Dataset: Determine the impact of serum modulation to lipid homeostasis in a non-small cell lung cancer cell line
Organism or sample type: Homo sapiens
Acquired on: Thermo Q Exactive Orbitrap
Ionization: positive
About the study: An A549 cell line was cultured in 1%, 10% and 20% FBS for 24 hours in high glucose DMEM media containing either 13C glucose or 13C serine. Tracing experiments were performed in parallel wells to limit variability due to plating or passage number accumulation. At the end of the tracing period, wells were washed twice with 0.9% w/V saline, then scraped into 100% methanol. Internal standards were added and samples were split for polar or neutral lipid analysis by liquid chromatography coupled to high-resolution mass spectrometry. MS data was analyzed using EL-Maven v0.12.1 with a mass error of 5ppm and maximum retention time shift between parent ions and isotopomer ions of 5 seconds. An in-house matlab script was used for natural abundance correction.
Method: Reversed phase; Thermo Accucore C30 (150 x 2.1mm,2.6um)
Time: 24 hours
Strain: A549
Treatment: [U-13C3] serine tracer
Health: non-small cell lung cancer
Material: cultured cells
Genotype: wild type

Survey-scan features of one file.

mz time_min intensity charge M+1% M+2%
868.739 22.58 1.8e6 1 62 19
996.801 22.72 1.0e7 1 70 25
944.770 22.72 5.9e6 1 61 -
975.740 22.73 1.2e6 1 68 -
970.785 22.74 1.5e7 1 69 -
790.693 22.76 3.0e6 1 51 -
900.741 22.76 1.1e6 1 55 18
540.503 22.76 1.1e6 1 39 8
785.738 22.77 2.7e7 1 53 13
784.732 22.78 9.0e5 - - -
920.769 22.79 2.2e7 1 65 -
894.754 22.80 3.0e7 1 61 -
899.709 22.80 2.5e6 1 61 -
925.724 22.80 1.7e6 1 65 -
880.717 22.81 1.4e7 1 65 19
868.738 22.81 1.2e7 1 56 -
863.691 22.81 1.2e6 1 59 20
885.672 22.81 1.1e6 1 64 21
873.693 22.82 1.0e6 1 55 19
1022.816 22.86 3.9e6 1 70 27
996.801 22.88 8.8e6 1 69 -
946.786 22.89 9.7e6 1 65 -
796.738 22.93 9.0e5 1 54 13
844.738 23.04 2.4e6 1 58 -
896.770 23.05 1.8e7 1 63 -
901.724 23.05 1.6e6 1 67 -
870.754 23.06 1.1e7 1 59 -
875.709 23.06 1.1e6 1 60 18
934.785 23.09 3.6e6 1 57 -
908.770 23.12 4.7e6 1 60 -
820.738 23.13 1.3e7 1 56 14
998.816 23.13 1.2e7 1 69 22
794.723 23.14 9.4e6 1 51 12
882.754 23.14 1.1e6 1 62 -
799.678 23.14 9.8e5 1 49 14
825.693 23.15 1.2e6 1 59 -
972.801 23.17 1.0e7 1 70 -
768.707 23.18 3.4e6 1 47 11
923.789 23.19 1.1e7 1 30 -
846.754 23.22 9.3e6 1 59 14
851.709 23.23 9.1e5 1 57 18
1024.832 23.28 2.7e6 1 74 -
1050.846 23.37 1.1e6 1 79 33
972.800 23.39 3.6e6 1 73 -
910.785 23.39 3.1e6 1 58 -
1000.831 23.40 5.3e6 - - -
953.755 23.41 4.0e6 1 63 20
884.769 23.41 1.4e6 1 63 -
969.729 23.41 1.1e6 1 77 28
948.800 23.42 6.1e7 1 68 25
974.815 23.43 9.9e6 1 69 -
834.753 23.44 3.8e6 1 56 17
943.713 23.44 2.0e6 1 62 26
922.785 23.45 1.1e8 1 67 -
927.739 23.45 7.0e6 1 65 -
700.625 23.46 1.1e6 1 46 -
808.738 23.49 2.4e6 1 56 15
896.769 23.50 4.1e7 1 64 -
813.769 23.50 3.5e7 1 53 14
818.724 23.50 3.0e6 1 49 -
901.724 23.50 2.7e6 1 60 -
861.772 23.50 1.3e6 - - -
540.502 23.50 1.1e6 1 38 -
872.769 23.51 9.3e6 1 59 15
782.722 23.51 1.2e6 1 49 15
812.763 23.51 1.1e6 - - -
1026.847 23.54 2.6e6 1 67 -
860.769 23.54 2.2e6 - - -
1001.835 23.57 3.7e6 - - -
929.755 23.71 4.7e6 1 64 20
945.729 23.71 1.2e6 1 72 28
924.800 23.72 6.4e7 1 66 22
886.784 23.72 1.8e6 1 66 -
898.785 23.73 3.5e7 1 62 -
872.769 23.73 1.1e7 1 58 -
962.815 23.73 1.7e6 1 66 -
903.740 23.74 2.5e6 1 60 -
876.791 23.77 5.8e6 - - -
854.727 23.78 3.0e6 - - -
575.502 23.79 8.5e5 1 44 -
936.800 23.80 3.8e6 1 68 -
848.769 23.81 6.3e7 1 60 19
853.724 23.81 5.0e6 - - -
1052.862 23.81 1.2e6 1 71 38
577.518 23.81 1.1e6 - - -
869.698 23.81 1.0e6 1 58 19
981.786 23.81 8.7e5 1 76 -
822.754 23.82 4.9e7 1 58 16
976.831 23.82 1.6e7 1 67 21
827.709 23.82 3.8e6 1 53 16
549.487 23.82 1.5e6 1 38 -
912.800 23.84 2.6e6 1 68 -
910.784 23.85 1.8e6 1 61 -
950.816 23.87 4.0e7 1 67 21
796.738 23.87 1.6e7 1 53 14
955.770 23.87 2.4e6 1 61 22
801.693 23.87 1.3e6 1 48 14
879.740 23.90 2.3e6 1 60 18
874.784 23.91 3.1e7 1 61 -
877.794 23.91 1.2e6 - - -
1002.847 23.95 2.8e6 1 72 -
893.833 24.08 1.9e7 1 57 17
938.816 24.08 3.0e6 1 63 20
888.801 24.11 5.6e6 1 59 17
1028.863 24.11 1.6e6 1 68 -
1054.878 24.11 1.1e6 1 66 27
862.785 24.15 1.3e7 1 57 15
867.741 24.15 1.0e6 1 61 20
841.801 24.16 3.7e7 1 55 16
846.756 24.16 3.1e6 1 52 -
840.795 24.16 1.2e6 - - -
568.533 24.16 8.6e5 1 38 -
950.816 24.18 3.9e7 1 67 -
919.848 24.18 1.1e7 1 60 17
955.771 24.18 2.4e6 1 66 -
836.770 24.19 9.1e6 1 56 14
931.771 24.19 2.4e6 1 63 20
926.815 24.20 4.0e7 1 59 18
964.831 24.22 1.4e6 1 64 -
924.801 24.23 3.1e7 1 66 -
929.755 24.23 2.0e6 1 60 -
900.801 24.23 2.2e7 1 63 19
810.754 24.23 2.9e6 1 52 13
905.756 24.23 1.8e6 1 56 -
867.817 24.25 2.7e7 1 59 16
872.772 24.25 2.4e6 1 59 -
371.101 24.26 1.1e6 - - -
1004.863 24.41 3.5e6 - - -
914.816 24.42 3.9e6 1 61 19
957.787 24.43 1.6e6 1 65 24
1006.869 24.43 9.3e5 - - -
907.771 24.44 3.9e6 1 59 19
923.745 24.45 8.4e5 1 68 25
902.816 24.47 5.6e7 1 63 22
952.832 24.47 2.6e7 1 67 22
603.534 24.48 2.1e6 1 41 -
926.816 24.49 2.6e7 1 64 -
900.801 24.49 1.2e7 1 60 -
514.286 24.49 2.6e6 - - -
876.801 24.50 1.7e8 1 62 20
881.755 24.50 1.0e7 1 56 17
1005.866 24.50 2.6e6 - - -
897.729 24.50 2.3e6 1 59 19
320.170 24.51 1.3e7 - - -
392.191 24.51 5.8e6 1 18 -
524.270 24.51 9.3e5 - - -
568.296 24.52 8.6e7 1 28 -
816.422 24.52 2.1e6 1 39 13
966.847 24.52 1.0e6 1 61 24
577.518 24.53 4.9e6 1 38 7
908.805 24.54 1.9e6 1 63 21
850.785 24.56 1.4e8 1 60 19
940.831 24.56 2.1e6 1 67 25
871.714 24.56 1.7e6 1 59 18
855.740 24.57 9.7e6 1 52 15
551.503 24.57 2.4e6 - - -
1030.878 24.57 1.1e6 - - -
978.848 24.60 1.2e7 1 71 22
824.770 24.62 4.1e7 1 58 16
829.725 24.63 3.0e6 1 54 17
882.789 24.63 2.0e6 1 66 21
369.351 24.67 2.5e6 1 25 4
688.602 24.69 8.0e6 1 52 10
928.833 24.77 1.3e7 1 64 17
933.788 24.77 1.1e6 1 58 20
916.833 24.80 2.4e6 1 59 -
838.786 24.81 1.4e6 1 53 16
910.822 24.84 8.8e5 1 59 22
947.880 24.86 3.8e6 1 59 18
895.772 24.87 8.8e5 1 54 22
890.818 24.89 1.0e7 1 58 16
884.806 24.92 1.1e6 1 64 18
369.351 24.93 1.5e7 1 31 4
714.618 24.94 6.9e7 1 56 15
864.801 24.94 1.0e7 1 57 14
719.573 24.94 7.0e6 1 53 12
978.848 24.94 2.6e6 1 64 -
735.547 24.94 1.5e6 1 53 12
742.648 24.94 1.0e6 1 50 17
954.848 24.95 1.3e7 1 65 18
321.173 24.97 2.0e6 - - -
952.833 25.00 2.4e6 1 63 -
928.833 25.01 1.1e7 1 62 -
838.786 25.01 3.2e6 1 47 14
980.864 25.11 5.2e6 1 61 -
930.848 25.17 1.4e7 1 64 17
1006.880 25.18 2.7e6 1 69 -
935.803 25.19 8.9e5 1 63 20
942.848 25.20 1.5e6 - - -
664.602 25.22 2.5e6 1 41 9
909.787 25.27 5.5e6 1 57 17
928.832 25.27 2.4e6 1 64 -
925.761 25.27 1.1e6 1 68 24
904.832 25.28 6.5e7 1 66 21
1032.894 25.29 8.8e5 - - -
605.549 25.32 1.4e6 1 43 -
577.518 25.32 9.7e5 - - -
878.817 25.33 9.4e7 1 61 20
690.618 25.33 3.3e7 1 53 13
883.771 25.33 7.1e6 1 56 16
